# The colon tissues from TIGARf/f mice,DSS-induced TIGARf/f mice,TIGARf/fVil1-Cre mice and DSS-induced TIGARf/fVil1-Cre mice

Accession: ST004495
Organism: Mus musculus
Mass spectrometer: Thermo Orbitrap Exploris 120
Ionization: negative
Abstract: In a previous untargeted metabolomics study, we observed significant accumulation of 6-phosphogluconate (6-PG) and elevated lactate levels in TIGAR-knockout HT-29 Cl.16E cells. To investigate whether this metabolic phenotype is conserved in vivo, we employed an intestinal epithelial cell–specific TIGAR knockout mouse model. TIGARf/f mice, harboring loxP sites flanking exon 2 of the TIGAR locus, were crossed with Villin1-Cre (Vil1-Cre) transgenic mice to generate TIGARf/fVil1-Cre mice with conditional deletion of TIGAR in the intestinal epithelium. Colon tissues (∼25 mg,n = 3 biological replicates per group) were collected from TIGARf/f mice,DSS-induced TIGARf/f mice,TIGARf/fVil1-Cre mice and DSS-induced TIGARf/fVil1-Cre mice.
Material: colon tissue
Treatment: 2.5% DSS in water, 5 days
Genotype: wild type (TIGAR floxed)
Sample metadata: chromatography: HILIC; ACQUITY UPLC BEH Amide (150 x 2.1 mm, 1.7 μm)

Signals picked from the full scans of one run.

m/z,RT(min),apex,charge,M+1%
159.056,1.12,5.8e5,-,-
399.219,1.12,5.2e5,-,-
404.184,1.12,4.9e5,-,-
623.444,1.12,4.7e5,-,-
214.062,1.12,3.6e5,-,-
431.221,1.12,3.5e5,-,-
205.196,1.12,2.8e5,-,-
75.809,1.13,6.9e5,-,-
129.056,1.13,6.9e5,-,-
517.353,1.13,6.2e5,-,-
676.412,1.13,3.6e5,-,-
655.470,1.13,5.9e5,-,-
441.252,1.13,3.3e5,-,-
183.103,1.13,3.3e5,-,-
377.210,1.14,9.5e5,-,-
375.220,1.14,5.9e5,-,-
667.489,1.14,5.2e5,-,-
498.355,1.14,7.6e5,-,-
224.142,1.14,4.6e5,-,-
223.134,1.14,4.2e5,-,-
223.170,1.15,8.8e5,-,-
393.227,1.15,6.3e5,-,-
425.209,1.15,6.0e5,-,-
120.032,1.15,5.7e5,-,-
687.458,1.15,5.4e5,-,-
192.067,1.15,5.3e5,-,-
621.429,1.15,4.5e5,-,-
405.228,1.15,1.1e6,-,-
188.059,1.15,7.1e5,-,-
639.457,1.15,5.6e5,-,-
307.228,1.15,4.8e5,-,-
309.174,1.15,3.1e5,-,-
573.428,1.15,3.0e5,-,-
271.061,1.16,1.0e6,-,-
359.220,1.16,8.5e5,-,-
375.257,1.16,6.4e5,-,-
713.572,1.16,4.7e5,-,-
325.217,1.16,4.5e5,-,-
119.947,1.16,4.1e5,-,-
461.293,1.16,4.0e5,-,-
214.099,1.16,3.9e5,-,-
628.413,1.16,3.8e5,-,-
223.072,1.16,2.8e5,-,-
166.994,1.16,2.3e5,-,-
500.338,1.16,2.1e5,-,-
811.677,1.16,9.1e5,-,-
631.432,1.16,7.0e5,-,-
431.194,1.16,4.3e5,-,-
356.184,1.16,4.1e5,-,-
609.441,1.16,3.7e5,-,-
275.201,1.16,3.1e5,-,-
478.365,1.16,3.0e5,-,-
663.567,1.16,2.8e5,-,-
171.885,1.16,2.7e5,-,-
685.431,1.17,7.1e5,-,-
313.192,1.17,6.2e5,-,-
422.213,1.17,5.1e5,-,-
432.193,1.17,3.2e5,-,-
135.045,1.17,5.9e5,-,-
519.439,1.17,4.6e5,-,-
413.221,1.17,3.8e5,-,-
491.323,1.18,3.3e5,-,-
333.205,1.18,2.1e5,-,-
201.906,1.18,1.6e5,-,-
172.064,1.18,8.5e5,-,-
239.202,1.18,5.6e5,-,-
135.045,1.18,5.5e5,-,-
269.046,1.18,5.0e5,-,-
501.242,1.18,4.6e5,-,-
467.349,1.18,3.4e5,-,-
159.056,1.18,3.2e5,-,-
313.275,1.18,2.1e5,-,-
236.082,1.18,1.9e5,-,-
517.216,1.18,1.7e5,-,-
183.056,1.18,1.4e5,-,-
361.132,1.19,8.3e5,1,23
359.237,1.19,5.3e5,-,-
505.424,1.19,5.2e5,1,42
321.174,1.19,3.7e5,-,-
587.427,1.19,3.6e5,-,-
442.138,1.19,2.1e5,-,-
155.010,1.19,1.5e5,-,-
165.019,1.19,1.5e5,-,-
223.134,1.19,1.5e5,-,-
379.143,1.19,1.4e5,-,-
312.180,1.19,6.8e5,-,-
165.067,1.19,6.7e5,-,-
292.189,1.19,6.5e5,-,-
473.211,1.19,5.4e5,1,22
166.015,1.19,4.6e5,-,-
477.392,1.19,4.5e5,-,-
323.190,1.19,2.5e5,-,-
285.160,1.19,2.2e5,-,-
311.259,1.19,1.9e5,-,-
394.182,1.19,1.8e5,-,-
385.190,1.19,1.8e5,-,-
450.334,1.19,1.6e5,-,-
489.185,1.19,1.5e5,-,-
496.384,1.19,1.3e5,-,-
443.247,1.19,1.3e5,-,-
